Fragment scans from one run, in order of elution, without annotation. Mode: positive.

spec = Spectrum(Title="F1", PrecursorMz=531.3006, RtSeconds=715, moz=[264.9259, 280.0368, 307.7580, 360.0359, 388.2451, 406.1969, 423.4520, 435.8858, 443.8499, 461.1008, 485.8264, 517.2681, 528.2482, 529.3924], intensity=[55, 67, 61, 73, 67, 68, 77, 100, 70, 58, 56, 58, 62, 62])

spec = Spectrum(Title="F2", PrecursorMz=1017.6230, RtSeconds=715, moz=[199.1409, 216.9357, 247.1420, 248.1386, 263.1392, 264.1411, 272.2976, 283.1433, 311.1398, 346.2216, 410.2039, 444.9114, 483.3117, 509.2751, 510.2712, 511.2896, 523.5198, 938.4009], intensity=[13, 9, 19, 7, 12, 9, 8, 14, 27, 8, 9, 9, 8, 100, 43, 17, 8, 8])

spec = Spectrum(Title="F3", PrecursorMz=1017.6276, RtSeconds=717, moz=[93.8759, 199.1477, 219.1481, 247.1438, 247.9822, 263.1387, 283.1422, 301.1811, 302.1852, 311.1348, 362.2074, 410.2093, 481.2840, 509.2749, 510.2789, 511.2830, 531.2387, 908.4899], intensity=[8, 13, 13, 27, 8, 13, 11, 8, 12, 17, 9, 25, 8, 100, 38, 10, 9, 8])

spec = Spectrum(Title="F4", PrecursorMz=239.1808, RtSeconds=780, moz=[90.8710, 109.1033, 141.9374, 141.9896, 153.1206, 174.8959, 181.1814, 183.7920, 183.9135, 189.8116, 191.9508, 196.1315, 198.0819, 199.9349, 206.0226, 213.9212, 231.9374, 237.1126], intensity=[66, 61, 66, 51, 53, 55, 62, 58, 44, 55, 68, 58, 81, 71, 68, 96, 69, 100])

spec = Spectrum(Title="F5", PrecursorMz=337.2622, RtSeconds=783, moz=[196.9685, 203.9878, 225.9597, 239.1625, 240.1659, 257.1766, 275.9323, 312.7784, 317.2007, 335.2141], intensity=[42, 40, 35, 100, 53, 29, 29, 33, 34, 27])

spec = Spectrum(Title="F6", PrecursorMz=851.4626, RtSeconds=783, moz=[111.9951, 133.9624, 251.2932, 281.8952, 283.1999, 328.1581, 362.9347, 391.7591, 408.1771, 437.1927, 438.1970, 439.1978, 564.9704, 576.1707, 724.8285, 744.5561, 767.3356], intensity=[5, 6, 8, 6, 6, 5, 5, 5, 5, 100, 32, 11, 6, 5, 5, 5, 6])

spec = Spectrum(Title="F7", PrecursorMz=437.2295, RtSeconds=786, moz=[120.0022, 125.9051, 239.1641, 250.8518, 253.0727, 358.3690, 376.1336, 381.0399, 383.3317, 420.8557, 421.2722, 421.3619], intensity=[72, 72, 67, 64, 78, 65, 72, 71, 98, 78, 78, 100])

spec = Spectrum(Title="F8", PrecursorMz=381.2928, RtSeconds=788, moz=[139.1417, 171.0222, 171.0642, 239.1613, 252.9432, 291.8937, 346.8664, 357.8120, 361.3634, 362.8290, 364.3318, 379.1663], intensity=[49, 66, 100, 42, 51, 51, 52, 46, 48, 53, 49, 57])

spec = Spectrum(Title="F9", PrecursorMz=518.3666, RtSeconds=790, moz=[104.1064, 125.0018, 183.9754, 184.0729, 185.0780, 186.0884, 206.0196, 239.1610, 246.8988, 333.9011, 335.2735, 391.8458, 411.1419, 452.8093, 461.8108, 500.2902, 502.8537, 513.0267], intensity=[35, 19, 10, 100, 11, 13, 10, 10, 11, 10, 12, 11, 11, 10, 10, 15, 11, 10])

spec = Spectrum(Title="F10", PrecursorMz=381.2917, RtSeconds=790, moz=[171.0624, 173.0791, 204.2352, 212.0449, 219.1488, 229.9682, 237.9468, 255.3097, 280.1902, 293.0029, 379.0960], intensity=[100, 61, 68, 59, 80, 76, 77, 79, 62, 64, 70])

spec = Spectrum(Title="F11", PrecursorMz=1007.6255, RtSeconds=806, moz=[172.0591, 255.2042, 380.3323, 445.5196, 449.1650, 494.3334, 504.2237, 512.3316, 515.2601, 516.0820, 516.2626, 517.2687, 518.8074, 544.0397, 591.3596, 829.6176, 860.1846, 933.0298], intensity=[4, 3, 4, 5, 3, 3, 4, 4, 100, 5, 45, 13, 3, 4, 4, 4, 4, 4])

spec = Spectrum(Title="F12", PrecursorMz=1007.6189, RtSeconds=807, moz=[201.7960, 329.8216, 399.2787, 493.2721, 512.7462, 515.2003, 515.2606, 516.2625, 517.2721], intensity=[1, 1, 1, 1, 1, 2, 100, 32, 12])

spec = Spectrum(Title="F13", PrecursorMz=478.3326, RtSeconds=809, moz=[53.0269, 86.0493, 93.0715, 104.9870, 109.0989, 147.1147, 198.0535, 216.0685, 307.2902, 321.3225, 322.8793, 335.7417, 337.2745, 337.3148, 338.2750, 350.1277, 405.3909, 421.3666], intensity=[7, 6, 7, 6, 8, 9, 6, 10, 5, 12, 6, 6, 100, 6, 30, 8, 7, 8])

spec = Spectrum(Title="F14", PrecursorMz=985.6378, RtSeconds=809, moz=[171.1488, 186.9730, 219.1525, 230.1189, 247.1428, 267.1530, 295.1450, 296.1468, 345.9728, 346.2134, 347.2079, 394.2110, 465.2827, 493.2813, 494.2835, 495.2851, 496.2928, 906.5097], intensity=[9, 8, 17, 7, 26, 12, 15, 23, 9, 18, 11, 22, 10, 100, 35, 15, 18, 9])

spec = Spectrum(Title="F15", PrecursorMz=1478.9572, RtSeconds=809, moz=[199.1530, 219.1510, 247.1506, 295.1427, 301.2013, 346.2089, 389.0414, 394.2076, 395.2233, 396.2130, 465.2811, 466.2892, 493.2784, 494.2844, 495.2899, 985.5584, 986.5578, 987.5455], intensity=[7, 7, 11, 11, 7, 30, 7, 22, 11, 8, 36, 9, 100, 40, 17, 38, 16, 15])

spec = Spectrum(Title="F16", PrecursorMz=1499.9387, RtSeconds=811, moz=[283.9739, 498.7336, 513.4547, 514.3932, 514.9892, 515.1292, 515.2624, 516.2664, 517.2642, 521.2318, 659.9493, 919.4453, 1007.5236, 1008.5342, 1009.5184, 1148.6235, 1197.8055, 1268.7540], intensity=[3, 3, 4, 3, 3, 2, 100, 27, 10, 3, 2, 2, 10, 13, 4, 3, 3, 2])

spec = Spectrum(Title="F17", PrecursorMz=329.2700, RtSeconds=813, moz=[109.0947, 133.0860, 155.1266, 159.0328, 171.0739, 179.1402, 184.0994, 186.1848, 194.0962, 236.0102, 240.2854, 250.9239, 263.8837, 286.2859, 309.2750, 327.0558, 327.1777, 327.2497], intensity=[38, 33, 43, 42, 41, 47, 41, 100, 41, 43, 38, 34, 36, 34, 36, 38, 37, 49])

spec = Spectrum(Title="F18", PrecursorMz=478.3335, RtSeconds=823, moz=[142.0226, 155.0156, 173.0173, 198.0530, 216.0615, 225.1431, 245.2296, 263.2335, 306.2754, 307.2882, 337.2736, 338.2780, 417.2390, 418.2450, 419.2358, 460.2827, 461.2838, 461.4251], intensity=[5, 4, 4, 5, 10, 4, 4, 10, 9, 4, 100, 22, 10, 5, 3, 49, 13, 7])

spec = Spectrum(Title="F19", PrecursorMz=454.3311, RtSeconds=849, moz=[90.9449, 192.8755, 195.7914, 198.0526, 205.1263, 216.0619, 282.2803, 283.2785, 290.7892, 301.2084, 312.9507, 313.2739, 314.2750, 393.2417, 411.2466, 436.2820, 437.2885, 452.1106], intensity=[3, 3, 3, 4, 3, 9, 9, 4, 3, 3, 3, 100, 27, 22, 3, 33, 12, 3])

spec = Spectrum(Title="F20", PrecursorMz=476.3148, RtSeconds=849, moz=[106.0293, 119.0860, 195.0058, 202.0558, 213.1736, 254.0835, 257.2403, 321.3236, 322.3161, 391.1998, 415.2188, 417.2254, 422.3756, 433.2326, 434.2319, 461.4269, 474.0761, 474.2633], intensity=[38, 36, 69, 94, 42, 41, 51, 64, 42, 37, 70, 40, 35, 100, 68, 91, 37, 64])

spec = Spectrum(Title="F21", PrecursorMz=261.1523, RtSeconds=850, moz=[60.0541, 68.8959, 88.1107, 128.9445, 141.0706, 148.1689, 168.0545, 175.9868, 210.8868, 214.2090, 220.8753, 235.1181, 238.1859, 242.7876, 245.1159, 248.9164], intensity=[67, 79, 57, 64, 62, 62, 82, 66, 72, 84, 71, 69, 100, 72, 71, 72])

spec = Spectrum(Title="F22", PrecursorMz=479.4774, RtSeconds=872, moz=[125.1094, 155.0074, 225.1460, 265.2494, 269.1435, 299.9724, 321.3236, 339.2881, 340.2956, 405.3558, 419.2567, 421.3704, 430.9170, 461.4232, 462.2969, 462.4300, 463.4211, 473.2910], intensity=[26, 23, 21, 18, 19, 25, 44, 100, 22, 19, 22, 20, 19, 45, 57, 24, 30, 18])

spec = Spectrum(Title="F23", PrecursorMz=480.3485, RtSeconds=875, moz=[135.1167, 155.0122, 216.0607, 308.2924, 313.2766, 321.3210, 339.2899, 340.2970, 419.2527, 421.3651, 423.3805, 440.8785, 461.2253, 461.4292, 462.2987, 463.2990, 464.3079, 478.3111], intensity=[9, 10, 9, 19, 6, 10, 100, 36, 11, 9, 7, 7, 7, 16, 40, 11, 9, 9])

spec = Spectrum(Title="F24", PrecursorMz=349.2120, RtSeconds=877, moz=[132.9895, 171.0712, 187.1008, 189.8604, 200.0779, 201.0814, 216.0686, 235.1394, 257.2017, 265.1362, 280.1597, 281.9080, 286.8753, 289.1721, 300.1623, 306.0945, 307.2690, 347.1718], intensity=[80, 76, 85, 100, 67, 78, 87, 85, 89, 82, 94, 82, 76, 98, 67, 98, 73, 78])

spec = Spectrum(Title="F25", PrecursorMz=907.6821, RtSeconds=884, moz=[226.9447, 237.0999, 316.6582, 321.3182, 359.8242, 408.4178, 463.9383, 465.1866, 465.2961, 466.2987, 467.3021, 469.2605, 483.3116, 484.3138, 507.1197, 863.1708], intensity=[8, 8, 8, 12, 7, 13, 9, 7, 100, 63, 10, 7, 12, 8, 7, 7])

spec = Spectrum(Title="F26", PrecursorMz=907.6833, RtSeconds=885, moz=[215.9520, 337.1419, 365.1067, 400.8997, 431.1413, 442.7900, 465.2967, 466.2994, 467.2933, 468.0461, 468.2055, 469.3192, 483.3150, 484.3198, 779.1678, 840.0146], intensity=[9, 7, 9, 7, 8, 9, 100, 29, 14, 6, 7, 5, 8, 6, 7, 5])

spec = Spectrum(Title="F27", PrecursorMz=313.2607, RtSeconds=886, moz=[50.0214, 131.1142, 151.0072, 183.8348, 184.8915, 185.1324, 201.0505, 219.8827, 244.1635, 246.8516, 249.2149, 255.0931, 263.3021, 269.1341, 271.1617, 278.1215, 286.1714, 295.2279], intensity=[64, 64, 62, 66, 80, 87, 100, 62, 67, 66, 66, 72, 74, 70, 77, 97, 84, 72])

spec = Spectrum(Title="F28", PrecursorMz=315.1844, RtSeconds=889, moz=[146.9966, 158.0381, 171.0019, 182.0342, 187.9324, 194.1047, 223.1562, 226.9510, 233.1938, 243.2659, 254.2169, 274.9051, 281.8885, 296.2825, 300.2042, 312.9649, 313.1778, 313.2334], intensity=[9, 7, 15, 7, 9, 10, 8, 9, 7, 8, 8, 8, 9, 8, 7, 8, 9, 100])

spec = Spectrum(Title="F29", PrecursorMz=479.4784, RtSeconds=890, moz=[176.8355, 225.1441, 226.9568, 227.1547, 258.7139, 313.7503, 315.1691, 315.7523, 321.3287, 330.8022, 339.3013, 369.3092, 405.3709, 419.2603, 420.9287, 421.3568, 461.4272, 477.9318], intensity=[26, 68, 36, 23, 23, 26, 26, 25, 38, 25, 24, 26, 25, 24, 23, 48, 100, 24])

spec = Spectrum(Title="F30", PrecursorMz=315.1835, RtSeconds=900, moz=[107.9687, 149.0640, 159.0626, 171.0019, 175.0215, 176.0684, 195.1230, 215.0280, 255.2343, 259.1616, 269.8622, 269.9112, 272.2739, 283.8893, 296.0931, 301.1937, 310.3358, 313.1571], intensity=[55, 40, 42, 100, 49, 56, 52, 43, 47, 48, 40, 44, 39, 46, 65, 57, 42, 36])

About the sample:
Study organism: Microbial and fungal isolates from lichen
Mass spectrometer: maXis
Preparation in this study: Agar plugs extracted with 4:1 ethyl acetate-methanol plus 0.1% TFA, sonicated, dried, resuspended in acetonitrile; UHPLC Kinetex C18 with water/acetonitrile formic acid gradient, maXis Q-TOF, ESI positive, data-dependent MS/MS.
Sample: material: agar culture extract
Title: Lichen isolates
MassIVE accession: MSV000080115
